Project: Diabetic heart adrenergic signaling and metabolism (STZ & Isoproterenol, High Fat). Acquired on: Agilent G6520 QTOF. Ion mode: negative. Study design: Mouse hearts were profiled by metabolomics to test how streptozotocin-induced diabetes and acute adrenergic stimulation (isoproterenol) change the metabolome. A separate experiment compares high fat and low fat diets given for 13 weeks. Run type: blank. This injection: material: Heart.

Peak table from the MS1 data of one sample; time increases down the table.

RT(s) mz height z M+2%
1740 440.872 5.6e2 - -
1740 963.493 5.2e2 - -
1741 325.030 6.8e2 - -
1741 241.220 5.8e2 - -
1741 338.894 5.2e2 - -
1742 330.980 7.9e2 - -
1742 318.887 6.7e2 - -
1742 407.276 5.8e2 - -
1743 390.306 8.7e2 - -
1743 280.903 7.9e2 - -
1743 302.929 7.1e2 - -
1743 292.894 7.0e2 - -
1743 367.245 6.7e2 - -
1744 284.267 5.3e2 - -
1745 275.105 9.5e2 - -
1745 256.236 6.8e2 - -
1746 208.071 8.1e2 - -
1746 276.933 7.5e2 - -
1746 314.908 6.9e2 - -
1746 443.131 6.4e2 - -
1747 1010.009 7.7e2 - -
1747 406.164 7.1e2 - -
1747 156.946 5.8e2 - -
1748 325.024 7.7e2 - -
1748 120.038 7.6e2 - -
1748 469.947 5.7e2 - -
1749 793.314 8.6e2 - -
1749 174.058 8.3e2 - -
1749 230.918 5.3e2 - -
1750 275.108 8.4e2 - -
1750 156.950 7.0e2 - -
1750 581.962 5.4e2 - -
1751 233.042 1.0e3 - -
1751 256.239 7.2e2 - -
1752 314.903 8.0e2 - -
1752 466.127 5.2e2 - -
1753 433.295 6.6e2 - -
1754 406.159 9.0e2 - -
1754 171.137 8.1e2 - -
1757 314.907 7.9e2 - -
1757 358.879 7.1e2 - -
1757 794.312 6.4e2 - -
1757 530.966 6.0e2 - -
1758 293.179 1.0e3 - -
1758 390.307 8.1e2 - -
1758 380.904 8.0e2 - -
1758 487.280 6.7e2 - -
1758 480.971 6.7e2 - -
1758 197.958 6.1e2 - -
1759 330.920 1.1e3 - -
1759 120.040 5.2e2 - -
1760 292.893 7.1e2 - -
1760 635.206 5.5e2 - -
1760 298.916 5.3e2 - -
1761 177.042 8.3e2 - -
1761 443.130 7.5e2 - -
1761 241.218 7.0e2 - -
1762 176.901 1.0e3 - -
1762 325.187 8.6e2 - -
1764 325.026 7.1e2 - -
1764 138.941 6.7e2 - -
1764 171.137 5.5e2 - -
1764 318.151 5.4e2 - -
1766 380.976 1.0e3 - -
1766 711.941 8.9e2 - -
1766 274.882 6.9e2 - -
1766 332.863 6.4e2 - -
1767 176.896 1.1e3 - -
1767 390.313 1.1e3 - -
1768 232.997 1.0e3 - -
1769 256.237 7.0e2 - -
1769 285.098 6.9e2 - -
1769 302.926 6.5e2 - -
1770 260.922 8.3e2 - -
1770 208.071 8.0e2 - -
1770 830.283 7.7e2 - -
1770 330.862 5.2e2 - -
1770 358.882 5.2e2 - -
1771 289.057 9.6e2 - -
1771 174.061 8.3e2 - -
1771 174.956 7.3e2 - -
1772 280.983 5.7e2 - -
1773 337.897 6.6e2 - -
1774 693.974 7.2e2 - -
1774 171.141 6.3e2 - -
1774 111.000 5.9e2 - -
1774 188.940 5.3e2 - -
1775 318.883 8.7e2 - -
1775 830.294 7.7e2 - -
1775 292.892 6.7e2 - -
1776 314.903 8.2e2 - -
1777 171.139 8.6e2 - -
1777 481.251 5.3e2 - -
1778 330.979 8.1e2 - -
1778 635.209 5.7e2 - -
1779 311.169 1.0e3 - -
1779 284.270 6.7e2 - -
1779 380.901 5.8e2 - -
1781 208.074 8.3e2 - -
1781 325.030 6.7e2 - -
1782 691.982 5.8e2 - -
1784 233.049 9.5e2 - -
1784 176.897 9.3e2 - -
1785 336.326 8.6e2 - -
1785 274.881 7.1e2 - -
1786 196.906 9.4e2 - -
1786 247.054 7.3e2 - -
1786 367.241 7.2e2 - -
1786 966.011 5.3e2 - -
1787 338.886 6.0e2 - -
1787 440.873 5.8e2 - -
1788 829.287 1.1e3 - -
1788 130.995 5.9e2 - -
1788 230.984 5.3e2 - -
1789 156.946 7.4e2 - -
1789 380.900 5.7e2 - -
1793 173.957 9.1e2 - -
1793 247.049 8.8e2 - -
1794 176.901 1.2e3 - -
1794 465.133 1.1e3 - -
1794 392.291 8.6e2 - -
1794 177.041 8.5e2 - -
1794 302.931 7.5e2 - -
1794 313.911 5.3e2 - -
1796 831.285 9.1e2 - -
1796 795.310 5.3e2 - -
1797 227.202 9.9e2 - -
1797 173.958 7.7e2 - -
1797 271.099 6.8e2 - -
1797 298.915 5.9e2 - -
1798 280.901 6.6e2 - -
1798 230.987 6.4e2 - -
1798 329.289 6.0e2 - -
1798 466.127 5.8e2 - -
1799 230.917 7.3e2 - -
1800 330.921 7.9e2 - -
1800 727.528 7.6e2 - -
1800 188.939 7.1e2 - -
1801 233.000 9.0e2 - -
1801 318.880 7.5e2 - -
1801 292.891 7.0e2 - -
1802 259.922 1.2e3 - -
1802 260.918 1.0e3 - -
1802 241.218 9.8e2 - -
1802 288.911 8.7e2 - -
1802 442.136 5.3e2 - -
1804 176.901 1.2e3 - -
1804 465.126 1.1e3 - -
1804 136.892 9.7e2 - -
1804 156.949 6.4e2 - -
1804 1010.005 6.1e2 - -
1805 691.978 6.1e2 - -
1806 273.883 6.1e2 - -
1806 338.891 5.1e2 - -
1807 422.235 9.6e2 1 -
1807 284.270 6.8e2 - -
1807 407.274 5.2e2 - -
1807 379.922 5.2e2 - -
1808 330.919 9.1e2 - -
1808 380.905 6.2e2 - -
1808 443.136 6.1e2 - -
1808 269.248 5.9e2 - -
1809 233.923 8.7e2 - -
1810 176.898 8.8e2 - -
1810 325.025 8.6e2 - -
1810 480.972 6.7e2 - -
1810 635.214 5.8e2 - -
1811 318.146 5.3e2 - -
1812 465.130 9.1e2 - -
1812 330.973 6.7e2 - -
1813 275.107 9.4e2 - -
1813 396.858 6.9e2 - -
1814 208.072 1.0e3 - -
1814 232.997 9.3e2 - -
1814 293.181 8.4e2 - -
1814 318.883 8.4e2 - -
1814 280.906 6.8e2 - -
1814 274.882 5.3e2 - -
1814 298.917 5.1e2 - -
1815 116.962 1.3e3 - -
1815 247.052 9.0e2 - -
1815 177.044 7.1e2 - -
1816 260.923 8.9e2 - -
1816 284.265 6.0e2 - -
1816 210.929 5.9e2 - -
1816 292.891 5.3e2 - -
1817 276.933 5.6e2 - -
1818 325.185 1.0e3 - -
1818 280.983 8.3e2 - -
1818 214.914 5.8e2 - -
1819 174.058 7.7e2 - -
1820 233.000 9.8e2 - -
1820 330.976 7.1e2 - -
1820 1009.996 6.7e2 - -
1820 335.901 5.6e2 - -
1821 329.291 6.1e2 - -
1822 422.229 9.6e2 - -
1822 196.906 7.2e2 - -
1822 242.963 6.6e2 - -
1822 130.993 5.5e2 - -
